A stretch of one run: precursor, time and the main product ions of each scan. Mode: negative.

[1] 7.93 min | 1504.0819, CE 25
mz,intensity
97.478,60
151.315,12
234.591,9
241.217,36
275.116,9
284.120,11
288.293,100
306.484,10
354.733,10
609.133,12
699.356,11
740.544,91
1011.879,11
1210.410,11

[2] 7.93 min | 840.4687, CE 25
mz,intensity
81.071,29
96.958,33
187.932,38
222.080,36
289.250,39
840.466,100

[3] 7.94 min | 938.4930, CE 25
mz,intensity
79.935,28
115.859,25
236.948,75
297.065,27
304.936,93
310.986,39
328.995,100
378.972,35
638.380,33
802.643,33

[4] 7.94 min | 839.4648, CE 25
mz,intensity
96.958,52
100.915,29
143.096,32
211.887,31
226.942,38
236.896,32
242.190,34
288.009,35
301.215,48
361.961,36
495.145,65
496.212,44
542.220,100
741.556,37
766.423,63
839.469,39

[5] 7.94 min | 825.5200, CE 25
mz,intensity
79.027,13
166.921,11
241.217,44
255.233,13
288.293,100
301.216,26
302.220,18
512.876,12
580.777,30
580.860,21
740.546,76
765.533,20
825.523,30

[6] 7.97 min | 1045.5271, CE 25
mz,intensity
186.941,13
241.013,21
281.248,19
283.264,19
421.832,14
555.647,15
581.308,22
654.721,14
773.530,23
909.548,100

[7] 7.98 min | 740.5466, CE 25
mz,intensity
78.957,1
152.995,8
171.006,2
241.217,36
287.287,1
288.293,100
377.210,4
451.246,2
469.259,4
740.546,51

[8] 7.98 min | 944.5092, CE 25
mz,intensity
112.984,17
159.856,5
241.217,20
254.925,5
288.293,49
310.954,7
312.364,6
333.669,6
335.814,5
367.962,6
492.826,6
740.548,100
864.114,6

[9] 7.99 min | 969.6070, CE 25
mz,intensity
114.894,20
137.099,18
205.158,38
296.696,18
488.119,21
523.562,22
533.274,95
751.448,99
911.574,22
969.599,100

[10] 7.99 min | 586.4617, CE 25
mz,intensity
121.847,75
248.889,89
339.763,75
569.305,100

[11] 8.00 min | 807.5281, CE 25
mz,intensity
241.217,30
287.285,84
305.904,30
322.706,27
580.794,100
739.528,35
807.535,32

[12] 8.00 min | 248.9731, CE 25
mz,intensity
112.984,1
248.973,100

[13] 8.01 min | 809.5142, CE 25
mz,intensity
78.957,5
89.948,6
152.995,17
223.000,6
227.202,4
241.011,29
241.217,9
242.222,6
255.233,51
283.264,6
288.293,27
289.296,18
297.039,3
391.226,18
419.258,5
553.276,14
741.550,43
809.518,100

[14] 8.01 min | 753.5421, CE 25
mz,intensity
78.957,15
97.062,17
110.089,14
152.995,49
241.217,100
269.726,15
288.292,47
359.140,15
377.208,79
395.220,33
666.511,87
685.396,15
724.330,19
753.533,29

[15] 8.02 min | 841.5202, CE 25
mz,intensity
85.950,5
243.004,4
281.249,100
337.816,4
522.881,4
582.496,5
773.532,44

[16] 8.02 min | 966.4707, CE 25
mz,intensity
83.894,20
86.884,20
112.984,79
281.249,58
301.217,100
387.817,18
544.649,20
580.772,42
580.857,40
615.216,22
762.508,62

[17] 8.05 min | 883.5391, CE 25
mz,intensity
94.995,1
112.984,100
180.973,8
208.077,1
327.997,1
347.158,1
352.771,1
353.069,1
358.341,1
387.071,2
401.384,2
592.155,1
599.313,2
687.544,12

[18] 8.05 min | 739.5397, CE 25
mz,intensity
83.033,9
83.075,10
168.042,17
177.096,9
207.959,10
241.217,48
264.864,9
287.286,93
522.098,10
687.547,100
689.551,33
739.538,70

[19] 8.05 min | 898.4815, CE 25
mz,intensity
112.984,22
128.990,14
148.029,15
281.248,40
301.217,100
461.674,18
762.499,68
860.597,20
862.610,18

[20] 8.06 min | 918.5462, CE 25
mz,intensity
112.984,100
143.821,5
582.423,6
679.074,5
735.222,6

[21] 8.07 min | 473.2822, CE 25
mz,intensity
314.217,3
423.521,3
452.906,4
473.281,100

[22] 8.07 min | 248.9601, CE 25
mz,intensity
112.984,100

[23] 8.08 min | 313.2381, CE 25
mz,intensity
75.007,89
156.169,24
186.021,22
313.238,100

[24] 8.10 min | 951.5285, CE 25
mz,intensity
112.984,100
138.072,2
147.119,2
174.150,2
180.033,2
180.972,11
195.024,2
248.960,5
270.938,2
433.072,2
515.321,2
836.887,2

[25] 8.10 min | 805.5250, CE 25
mz,intensity
93.857,4
102.955,100
224.813,3
236.954,3
241.269,3
250.078,3
250.757,3
362.054,4
471.508,3
574.056,4
687.546,15
714.526,3
768.860,4

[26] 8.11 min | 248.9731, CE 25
mz,intensity
112.984,1
248.973,100

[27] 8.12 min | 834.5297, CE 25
mz,intensity
78.958,18
83.057,3
96.968,2
128.945,1
135.927,1
152.995,48
195.161,1
205.823,1
283.265,100
327.233,13
351.020,2
419.257,55
437.267,25
463.227,5
696.997,2
730.046,2
747.496,32
834.534,7

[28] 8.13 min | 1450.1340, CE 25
mz,intensity
168.043,4
175.984,2
320.986,3
352.150,2
687.545,100
749.350,2

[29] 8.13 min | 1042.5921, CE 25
mz,intensity
112.984,100
375.127,9
541.258,10
553.163,9
993.694,9

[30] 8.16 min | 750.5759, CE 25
mz,intensity
168.042,5
224.069,2
227.201,100
255.233,91
303.234,2
452.278,3
462.300,2
480.310,4
689.552,1
690.505,51

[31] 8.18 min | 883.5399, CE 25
mz,intensity
90.079,4
95.909,4
98.135,4
112.984,100
180.971,8
494.282,5
607.863,5
687.542,10

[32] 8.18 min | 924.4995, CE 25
mz,intensity
88.996,9
152.995,28
283.265,54
313.665,10
397.460,10
419.257,37
459.243,10
546.281,37
856.513,100
924.492,21

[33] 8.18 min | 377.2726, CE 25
mz,intensity
97.478,100
160.832,52
186.948,53

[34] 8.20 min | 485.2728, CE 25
mz,intensity
80.097,3
100.932,21
115.919,81
116.927,100
240.098,3
385.803,4
478.209,3
485.273,50

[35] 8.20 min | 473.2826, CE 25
mz,intensity
75.154,1
97.476,6
145.213,2
176.575,2
186.764,2
193.302,2
254.770,2
441.387,2
450.640,2
473.282,100

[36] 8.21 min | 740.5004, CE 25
mz,intensity
93.037,2
152.995,8
168.042,2
171.005,2
227.201,29
241.217,36
255.233,26
281.248,2
288.293,100
373.071,2
377.211,3
424.288,3
469.257,3
569.495,2
620.466,2
640.138,2
688.551,5
690.504,14

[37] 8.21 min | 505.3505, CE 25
mz,intensity
80.320,25
97.476,52
97.481,43
114.219,23
190.616,21
226.613,22
313.431,27
397.388,25
505.351,100

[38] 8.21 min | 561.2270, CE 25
mz,intensity
160.892,18
521.926,10
529.238,100
552.547,11

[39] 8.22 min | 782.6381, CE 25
mz,intensity
78.958,5
122.984,1
168.042,18
722.617,100

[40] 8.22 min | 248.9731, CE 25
mz,intensity
248.920,1
248.973,100
249.016,1
249.027,1

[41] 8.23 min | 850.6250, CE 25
mz,intensity
112.984,100
168.042,2
255.233,7
283.245,3
301.219,1
327.233,8
480.314,1
722.616,10
790.543,4

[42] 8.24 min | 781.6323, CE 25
mz,intensity
78.957,5
140.952,2
168.042,21
580.795,3
721.482,4
721.611,100
721.711,1
734.445,2

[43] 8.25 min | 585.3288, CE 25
mz,intensity
159.084,100

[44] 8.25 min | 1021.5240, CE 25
mz,intensity
115.064,4
152.995,6
241.011,24
283.264,20
303.232,18
419.256,9
581.310,16
659.593,5
742.685,5
885.550,100
1011.884,5

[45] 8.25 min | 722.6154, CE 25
mz,intensity
78.958,11
124.837,1
126.995,1
159.842,1
168.042,36
217.866,1
396.762,1
435.887,1
677.239,1
722.617,100

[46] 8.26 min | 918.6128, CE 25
mz,intensity
112.984,100
116.026,2
136.868,1
161.118,2
180.972,6
254.315,2
382.944,2
394.891,2
631.818,2
722.614,13

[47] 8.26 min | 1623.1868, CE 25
mz,intensity
97.479,33
98.397,8
112.984,8
152.994,7
238.134,6
241.011,27
283.264,18
303.234,18
494.084,9
581.310,11
619.894,8
794.120,7
885.387,5
885.552,100

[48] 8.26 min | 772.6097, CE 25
mz,intensity
78.957,3
168.042,10
179.068,3
274.823,3
722.617,100
722.743,6

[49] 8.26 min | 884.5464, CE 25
mz,intensity
81.955,22
95.873,24
112.984,100
310.244,20
580.769,43
581.052,24
708.822,22

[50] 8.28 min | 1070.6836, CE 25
mz,intensity
79.941,7
82.105,7
89.023,40
101.022,28
113.023,21
119.033,16
143.034,28
161.044,35
179.055,56
221.067,27
227.901,8
230.123,7
406.430,8
538.521,15
700.572,33
1024.679,100

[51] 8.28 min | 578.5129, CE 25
mz,intensity
92.744,22
97.477,100
113.760,19
134.288,24
171.608,20
189.903,23
200.947,22
216.343,21
216.558,22
324.140,23

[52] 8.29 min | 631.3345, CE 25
mz,intensity
159.084,100
176.860,59
178.075,65
404.063,85

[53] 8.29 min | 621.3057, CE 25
mz,intensity
93.412,62
97.477,100
112.254,54
127.498,53
131.385,65
132.622,70
159.085,84
200.176,56
580.735,82

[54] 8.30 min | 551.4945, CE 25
mz,intensity
87.280,24
94.715,27
97.477,100
121.351,25
372.908,26

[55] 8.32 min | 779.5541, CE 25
mz,intensity
104.903,9
172.013,8
227.201,26
228.205,29
229.208,22
253.216,45
254.220,42
255.229,32
256.235,36
257.239,14
269.211,9
281.248,32
282.253,43
283.255,29
284.258,9
432.274,11
718.527,14
719.532,100

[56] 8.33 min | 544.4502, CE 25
mz,intensity
130.907,74
141.126,92
400.751,83
476.121,100

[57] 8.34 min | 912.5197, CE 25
mz,intensity
78.957,2
112.984,100
152.995,3
174.955,6
180.972,6
223.001,2
241.011,9
242.015,2
283.264,6
284.269,3
297.039,1
329.248,3
330.252,2
419.257,3
420.260,1
581.314,2
582.312,2
808.815,1

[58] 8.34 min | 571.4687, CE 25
mz,intensity
75.302,58
97.479,100
104.409,57
106.328,62
116.457,56
160.279,57
221.144,59

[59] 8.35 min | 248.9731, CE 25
mz,intensity
112.984,1
248.973,100

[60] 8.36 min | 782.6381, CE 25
mz,intensity
78.958,5
152.995,2
168.042,18
518.250,1
722.617,100

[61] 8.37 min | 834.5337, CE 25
mz,intensity
78.958,24
85.007,4
102.956,84
115.101,4
152.995,44
255.235,5
283.265,100
301.215,6
327.233,15
394.338,5
419.257,58
437.267,22
463.227,8
479.307,7
747.494,33
774.550,6
834.538,7

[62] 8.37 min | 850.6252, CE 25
mz,intensity
112.984,100
115.918,4
162.067,5
216.228,4
255.232,20
281.247,8
283.242,4
325.935,4
327.232,17
368.163,4
391.224,5
417.242,7
480.307,4
518.246,5
722.612,10
782.496,22
790.534,8

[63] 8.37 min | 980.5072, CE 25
mz,intensity
112.984,100
174.954,7
180.972,7
248.960,6

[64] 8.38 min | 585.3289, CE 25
mz,intensity
97.474,17
97.481,27
110.627,7
149.089,9
159.084,100
190.364,8
194.717,8
199.438,10
459.715,8

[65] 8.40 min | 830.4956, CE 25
mz,intensity
96.959,24
96.967,19
146.044,20
150.930,18
238.881,17
255.234,84
283.243,39
327.232,100
519.068,17
580.693,41
580.769,20
626.902,16
628.000,19
737.437,19
762.503,52

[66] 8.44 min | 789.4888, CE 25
mz,intensity
140.011,22
196.038,11
257.228,14
258.231,7
281.248,100
282.253,59
283.243,35
284.246,36
301.217,69
302.221,74
327.233,83
328.237,76
328.273,7
436.281,10
437.287,19
478.293,17
479.299,18
721.500,60

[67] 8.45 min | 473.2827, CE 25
mz,intensity
94.458,4
97.477,17
112.205,3
135.146,3
136.791,4
142.470,3
243.529,3
330.925,3
473.282,100

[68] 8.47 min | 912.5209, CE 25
mz,intensity
81.114,3
103.081,3
112.984,100
144.879,3
180.972,7
783.051,3
798.471,3

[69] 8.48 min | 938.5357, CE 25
mz,intensity
112.984,100
162.845,4
242.164,4
274.826,4
436.286,5
698.025,4

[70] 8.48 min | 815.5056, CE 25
mz,intensity
112.984,78
152.995,16
255.233,49
272.338,8
281.249,91
301.217,19
302.220,22
580.451,10
580.537,17
580.621,10
747.517,100

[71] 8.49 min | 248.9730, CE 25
mz,intensity
112.984,1
248.973,100

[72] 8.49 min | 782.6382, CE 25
mz,intensity
78.957,4
80.915,9
83.024,15
87.960,2
103.023,2
152.996,3
168.042,20
651.984,2
722.616,100
722.807,3

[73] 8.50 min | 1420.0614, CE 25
mz,intensity
78.982,2
80.057,3
89.889,2
203.181,3
238.023,2
257.227,18
301.217,100
332.329,2
359.737,2
418.274,6
436.283,21
579.615,3
613.661,2
720.498,56

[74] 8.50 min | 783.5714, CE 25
mz,intensity
78.957,5
80.915,3
83.023,11
84.008,36
89.022,12
101.023,17
113.023,8
119.034,7
138.954,3
168.043,14
179.055,4
255.231,3
274.277,8
530.018,3
536.506,33
698.555,25
722.616,4
723.621,100

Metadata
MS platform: Thermo Q Exactive Orbitrap
Preparation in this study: Cell pellets extracted with methanol-chloroform, organic phase dried and reconstituted in 50% isopropanol/acetonitrile; reversed-phase C18 UPLC (CSH), Q Exactive Orbitrap, DDA, positive and negative modes.
Method: negative ion mode
Run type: pooled QC
Sample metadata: material: Renal cancer cells (RCC4); chromatography: Reversed phase; ACQUITY UPLC CSH C18 (150 x 2.1mm,1.7um)
Title: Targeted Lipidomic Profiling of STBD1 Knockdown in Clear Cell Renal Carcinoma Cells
